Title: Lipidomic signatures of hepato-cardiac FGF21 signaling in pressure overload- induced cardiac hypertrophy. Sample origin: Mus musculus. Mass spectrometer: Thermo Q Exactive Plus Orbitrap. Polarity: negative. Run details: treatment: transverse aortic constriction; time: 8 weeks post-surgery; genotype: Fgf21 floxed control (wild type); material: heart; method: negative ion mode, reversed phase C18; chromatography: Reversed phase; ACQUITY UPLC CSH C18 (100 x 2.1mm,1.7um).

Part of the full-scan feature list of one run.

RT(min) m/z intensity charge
10.95 824.5774 6.0e4 -
10.96 822.5805 1.5e5 -
10.96 212.9972 8.2e4 -
10.97 900.5958 1.2e5 -
10.97 583.0398 6.5e4 -
10.98 230.9882 7.2e4 -
10.98 163.9123 6.6e4 -
10.98 403.0215 5.9e4 -
10.98 639.0289 5.8e4 -
11.00 778.5768 3.7e5 1
11.00 160.8876 7.5e4 -
11.01 235.1085 6.5e4 -
11.02 341.8578 8.8e4 -
11.03 236.9953 7.3e4 -
11.04 789.5644 3.6e5 1
11.05 342.8556 1.1e5 -
11.07 176.0706 5.9e4 -
11.07 177.8879 5.8e4 -
11.08 796.5781 3.2e5 -
11.08 234.9996 6.6e4 -
11.08 347.0138 6.2e4 -
11.10 172.8886 8.4e4 -
11.10 300.9919 6.7e4 -
11.11 194.9877 6.2e4 -
11.11 315.0077 6.0e4 -
11.12 628.5357 8.0e4 -
11.12 205.0085 6.4e4 -
11.13 768.5558 2.1e5 1
11.13 845.5926 6.7e4 -
11.13 967.5008 6.6e4 -
11.14 160.8850 1.9e5 -
11.14 221.8782 1.3e5 -
11.14 724.5196 9.4e4 1
11.17 627.5322 2.0e5 -
11.18 230.9879 6.0e4 -
11.19 821.5809 7.4e4 -
11.23 572.4327 8.0e4 -
11.26 359.8460 8.2e4 -
11.26 230.9880 6.5e4 -
11.29 854.5925 6.0e4 -
11.32 215.8453 7.2e4 -
11.34 228.9051 6.9e4 -
11.35 212.9101 1.2e5 -
11.36 353.0245 6.8e4 -
11.38 728.5612 4.0e5 1
11.38 909.6436 7.8e4 -
11.38 185.0021 6.0e4 -
11.39 803.5809 1.4e5 -
11.41 908.6403 1.4e5 -
11.43 802.5770 1.8e5 -
11.43 178.8577 1.2e5 -
11.43 720.5467 9.2e4 -
11.43 861.6335 6.5e4 -
11.44 764.5608 6.9e4 -
11.44 850.5615 6.9e4 -
11.45 349.0134 6.1e4 -
11.47 218.8773 1.3e5 -
11.47 226.9087 1.2e5 -
11.48 778.5663 1.2e5 -
11.54 178.8577 1.3e5 -
11.54 240.9112 1.1e5 -
11.55 183.9162 2.1e5 -
11.61 800.6270 2.2e5 -
11.64 750.5340 7.7e4 1
11.66 752.5606 2.8e5 1
11.66 653.5482 2.0e5 1
11.66 801.6303 1.2e5 -
11.66 914.6044 6.2e4 -
11.67 806.5716 2.3e5 1
11.67 714.5453 6.4e4 -
11.69 178.8577 1.2e5 -
11.71 349.8171 8.3e4 -
11.71 812.5823 6.6e4 -
11.71 812.5431 6.1e4 -
11.72 884.6401 1.5e5 -
11.72 218.8773 1.3e5 -
11.74 844.4809 9.4e4 -
11.74 782.5717 5.8e4 -
11.75 178.8577 1.4e5 -
11.75 893.4850 1.2e5 1
11.77 227.9066 1.6e5 -
11.78 885.6437 7.6e4 -
11.78 892.4866 7.6e4 -
11.82 698.5501 8.8e4 -
11.82 337.8560 6.6e4 -
11.87 155.8858 2.6e5 -
11.87 218.8773 1.3e5 -
11.89 176.8583 7.0e4 -
11.91 764.5607 2.4e5 1
11.91 200.8504 1.6e5 -
11.92 1381.8577 9.5e4 1
11.95 293.1797 6.4e4 -
11.96 186.8870 2.6e5 -
11.96 778.5769 1.8e5 1
11.97 216.8531 1.9e5 -
11.97 178.8577 1.2e5 -
11.98 182.9183 8.9e4 -
12.00 192.8895 3.0e5 -
12.01 326.1882 2.2e5 -
12.01 820.5874 1.7e5 1
12.02 791.5802 6.7e4 -
12.07 790.5767 8.5e4 -
12.08 178.8873 1.4e5 -
12.08 218.8773 1.2e5 -
12.08 176.8583 7.6e4 -
12.09 163.8885 5.9e4 -
12.10 875.6872 2.6e5 1
12.10 966.5742 6.0e4 1
12.12 157.8841 1.8e5 -
12.12 820.6547 1.2e5 -
12.12 834.6353 8.3e4 1
12.12 757.6241 6.1e4 -
12.13 178.8577 1.6e5 -
12.14 772.5776 1.0e5 -
12.14 284.9969 6.8e4 -
12.16 220.8769 2.2e5 -
12.16 857.6765 1.1e5 1
12.18 804.5782 6.0e4 -
12.19 802.5771 1.8e5 -
12.21 849.6712 1.1e5 1
12.24 178.8577 1.5e5 -
12.24 195.8543 8.3e4 -
12.24 302.8653 8.2e4 -
12.24 180.9724 6.0e4 -
12.29 820.6083 8.8e4 -
12.31 218.8772 1.4e5 -
12.35 161.8928 3.9e5 -
12.35 222.8776 3.3e5 -
12.35 216.8791 2.3e5 -
12.35 163.8865 1.9e5 -
12.35 247.8237 1.3e5 -
12.35 1186.7401 1.3e5 -
12.35 376.8361 1.0e5 -
12.35 206.9719 7.6e4 -
12.36 159.8837 3.0e5 -
12.36 219.8780 2.1e5 -
12.36 332.8560 2.0e5 -
12.36 247.8921 1.6e5 -
12.36 178.8577 1.6e5 -
12.36 210.8479 8.8e4 -
12.36 301.8663 8.4e4 -
12.38 245.8159 7.8e4 -
12.40 176.8583 7.7e4 -
12.41 1185.7366 1.8e5 -
12.41 825.6052 1.4e5 1
12.41 202.8564 1.3e5 -
12.41 259.9010 8.9e4 -
12.41 366.8072 7.3e4 -
12.41 220.9837 6.8e4 -
12.43 178.8577 1.3e5 -
12.43 209.8798 6.8e4 -
12.43 791.5437 5.8e4 -
12.45 796.5877 8.7e4 -
12.46 740.5608 1.2e5 1
12.49 869.6763 6.9e4 1
12.50 816.6134 1.0e5 1
12.53 244.8290 6.0e4 -
12.54 338.8580 2.1e5 -
12.55 218.8772 1.3e5 -
12.55 830.5983 1.2e5 1
12.55 241.8252 8.1e4 -
12.58 243.9529 7.9e4 -
12.59 845.6670 2.3e5 -
12.59 843.5936 2.1e5 1
12.59 839.6195 1.3e5 1
12.59 861.5941 1.0e5 -
12.59 473.2828 9.2e4 -
12.59 212.9973 7.9e4 -
12.59 180.9883 7.9e4 -
12.59 162.9976 7.4e4 -
12.59 629.0255 6.0e4 -
12.60 902.5022 1.2e5 1
12.63 860.5910 2.8e5 -
12.63 951.5059 2.2e5 1
12.63 950.5073 8.4e4 -
12.63 298.8673 7.9e4 -
12.63 1141.8440 6.9e4 1
12.63 581.5268 6.0e4 -
12.64 258.9008 3.2e5 -
12.64 609.5579 1.6e5 -
12.64 176.8583 8.5e4 -
12.64 211.8492 6.0e4 -
12.65 230.9879 5.9e4 -
12.67 870.5638 8.7e4 1
12.72 178.8577 1.5e5 -
12.72 175.8877 9.2e4 -
12.72 300.8656 5.8e4 -
12.73 209.0034 6.1e4 -
12.75 224.8797 1.6e5 -
12.76 158.8919 3.6e5 -
12.76 793.6169 8.1e4 -
12.81 304.8660 1.1e5 -
12.81 184.8629 7.5e4 -
12.82 242.8233 3.9e5 -
12.82 333.8566 3.6e5 -
12.82 335.8567 2.3e5 -
12.82 832.5873 6.2e4 -
12.83 164.8943 3.8e5 -
12.83 158.8848 2.8e5 -
12.83 198.8636 2.3e5 -
12.85 244.9036 6.6e4 -
12.86 243.9056 2.5e5 -
12.86 178.8576 1.4e5 -
12.86 197.8557 8.4e4 -
12.86 1263.8315 7.6e4 1
12.87 624.5576 1.3e5 -
12.87 218.8772 1.3e5 -
12.87 210.8479 9.1e4 -
12.88 330.8576 3.0e5 -
12.88 274.8960 1.0e5 -
12.92 248.8256 3.8e5 -
12.93 197.8513 1.0e5 -
12.93 195.8543 8.7e4 -
12.93 177.9074 6.2e4 -
12.95 173.8812 1.1e5 -
12.95 366.8073 6.7e4 -
12.96 341.8847 1.3e5 -
12.97 152.9101 8.0e4 -
12.97 246.9012 7.0e4 -
12.99 171.8842 3.2e5 -
12.99 236.8414 9.5e4 -
12.99 627.0289 6.2e4 -
13.01 190.8583 1.3e5 -
13.01 656.5844 1.0e5 1
13.01 515.0149 7.3e4 -
13.02 192.8554 8.5e4 -
13.02 203.8773 7.8e4 -
13.03 311.1638 2.4e5 -
13.03 219.8747 1.9e5 -
13.03 207.8777 1.8e5 -
13.03 249.8918 1.2e5 -
13.03 247.8987 8.8e4 -
13.03 712.5661 7.7e4 -
13.03 774.5813 7.4e4 -
13.03 230.9880 6.5e4 -
13.03 643.0404 6.0e4 -
13.05 792.6132 1.4e5 -
13.05 818.6290 1.3e5 -
13.05 178.8575 1.3e5 -
13.05 353.2162 6.3e4 -
13.05 341.1961 6.2e4 -
13.06 205.8770 1.4e5 -
13.06 246.8948 1.2e5 -
13.06 293.1796 1.2e5 -
13.06 860.6505 5.9e4 -
13.08 204.8781 1.2e5 -
13.08 161.9124 1.1e5 -
13.08 579.0278 7.2e4 -
13.09 178.8577 2.0e5 -
13.09 833.6118 1.7e5 -
13.09 879.5962 1.1e5 -
13.09 803.6291 7.4e4 -
13.09 819.6329 6.9e4 -
13.09 675.0470 6.0e4 -
13.10 820.5874 2.7e5 1
13.10 819.6609 2.5e5 1
13.10 814.6425 2.2e5 1
13.10 201.8790 1.3e5 -
13.10 850.5613 9.0e4 1
13.10 176.8583 8.9e4 -
13.10 206.8783 7.6e4 -
13.10 289.0118 6.0e4 -
13.12 872.6843 2.7e5 -
13.12 667.5636 1.5e5 -
13.12 790.5403 1.3e5 -
13.12 872.6400 1.2e5 1
13.12 868.6444 1.1e5 1
13.12 877.4884 7.1e4 -
13.12 401.0058 6.7e4 -
13.12 519.0268 6.3e4 -
13.13 960.6707 2.1e5 -
13.13 796.5870 1.5e5 -
13.13 830.5925 1.1e5 -
13.13 405.0172 9.4e4 -
13.13 257.0051 8.0e4 -
13.13 208.8483 6.1e4 -
13.13 657.0564 6.0e4 -
13.15 429.0371 6.4e4 -
13.15 321.0180 6.3e4 -
13.15 581.0443 6.2e4 -
13.17 1006.6052 3.8e5 1
13.17 709.6468 2.3e5 1
13.17 822.6019 2.1e5 -
13.17 1005.6061 2.1e5 -
13.17 925.6630 2.0e5 1
13.17 878.4994 1.9e5 -
13.17 497.0245 8.7e4 -
13.17 537.0177 8.6e4 -
13.17 633.0376 7.3e4 -
13.17 567.0278 6.1e4 -
13.17 647.0523 6.0e4 -
13.19 1044.8568 4.0e5 1
13.19 934.6552 2.2e5 1
13.19 481.3325 1.4e5 -
13.19 1007.8978 1.0e5 -
13.19 266.1514 1.0e5 -
13.19 188.9971 9.8e4 -
13.19 160.8875 8.4e4 -
13.19 445.0318 6.7e4 -
13.19 191.0816 6.4e4 -
13.19 397.0310 6.1e4 -
13.19 187.0965 5.9e4 -
13.21 839.6192 3.8e5 1
13.21 1141.8435 3.8e5 1
13.21 899.6468 3.3e5 1
13.21 626.5480 2.9e5 1
13.21 979.5914 2.4e5 -
13.21 990.7100 2.2e5 -
13.21 598.5167 1.7e5 1
13.21 156.9797 1.5e5 -
13.21 735.5817 1.5e5 -
13.21 723.5355 1.4e5 -
13.21 815.5623 1.3e5 -
13.21 743.5953 1.2e5 -
13.21 760.5849 1.2e5 -
13.21 695.5043 1.1e5 -
13.21 413.0258 8.3e4 -
13.21 205.0085 6.8e4 -
13.21 463.0226 6.7e4 -
13.21 607.0408 6.5e4 -
13.21 661.0314 6.3e4 -
13.21 265.1558 5.9e4 -
13.22 718.5750 1.3e5 -
13.22 844.6434 1.1e5 -
13.22 1024.8874 1.1e5 -
13.22 1121.8750 1.0e5 -
13.22 353.2161 7.9e4 -
13.22 774.5453 7.2e4 -
13.22 431.0159 6.9e4 -
13.22 223.0193 6.7e4 -
13.22 591.0473 6.6e4 -
13.22 275.1402 6.5e4 -
13.22 427.0209 6.3e4 -
13.22 181.0529 5.8e4 -
13.23 473.2826 3.1e5 1
13.23 701.5841 1.5e5 1
13.23 501.0363 1.1e5 -
13.23 791.5436 8.5e4 -
13.23 230.9879 8.3e4 -
13.23 597.0550 7.7e4 -
13.23 176.0705 7.0e4 -
13.23 615.0459 6.4e4 -
13.24 730.5763 3.3e5 1
13.24 178.8573 2.5e5 -
13.24 879.5958 8.3e4 -
13.24 231.0047 8.3e4 -
13.24 545.0253 8.2e4 -
13.24 611.0340 7.5e4 -
13.24 607.0594 6.6e4 -
13.24 317.0069 6.6e4 -
13.24 251.0110 6.0e4 -
13.24 301.0117 5.8e4 -
13.24 563.0157 5.8e4 -
13.26 821.4124 3.8e5 -
13.26 819.4120 3.3e5 -
13.26 150.8882 2.6e5 -
13.26 210.8476 2.1e5 -
13.26 176.8583 1.9e5 -
13.26 208.8483 1.3e5 -
13.26 170.9863 1.2e5 -
13.26 559.0411 7.9e4 -
13.26 207.0043 7.9e4 -
13.26 152.8853 7.9e4 -
13.26 527.0348 7.1e4 -
13.26 169.0070 6.9e4 -
13.27 877.6295 1.6e5 1
13.27 279.1715 1.1e5 -
13.27 212.8450 1.0e5 -
13.27 211.8462 9.4e4 -
13.27 202.9929 8.4e4 -
13.27 974.6166 6.8e4 -
13.27 181.8561 5.9e4 -
13.29 854.5024 1.4e5 -
13.29 883.6923 1.3e5 1
13.29 903.5068 8.9e4 -
13.29 509.0440 8.1e4 -
13.29 609.0382 7.9e4 -
13.30 769.6233 1.5e5 -
13.30 483.0088 6.9e4 -
13.30 206.8783 6.6e4 -
13.30 389.0056 6.4e4 -
13.30 399.0101 6.3e4 -
13.31 816.5925 3.1e5 1
13.31 872.6175 2.3e5 1
13.31 878.5926 1.6e5 -
13.31 850.6103 9.1e4 -
13.31 581.0437 7.0e4 -
13.31 401.0427 6.9e4 -
13.31 537.0180 6.9e4 -
13.31 173.1001 6.7e4 -
13.31 792.5923 6.5e4 -
13.31 623.0536 6.2e4 -
13.31 224.9950 6.0e4 -
13.31 242.9870 5.8e4 -
13.32 797.6560 1.6e5 1
13.32 1187.7521 1.4e5 1
13.32 495.0285 7.8e4 -
13.32 1007.6070 7.3e4 -
13.32 861.6873 7.0e4 -
13.32 277.0106 6.0e4 -
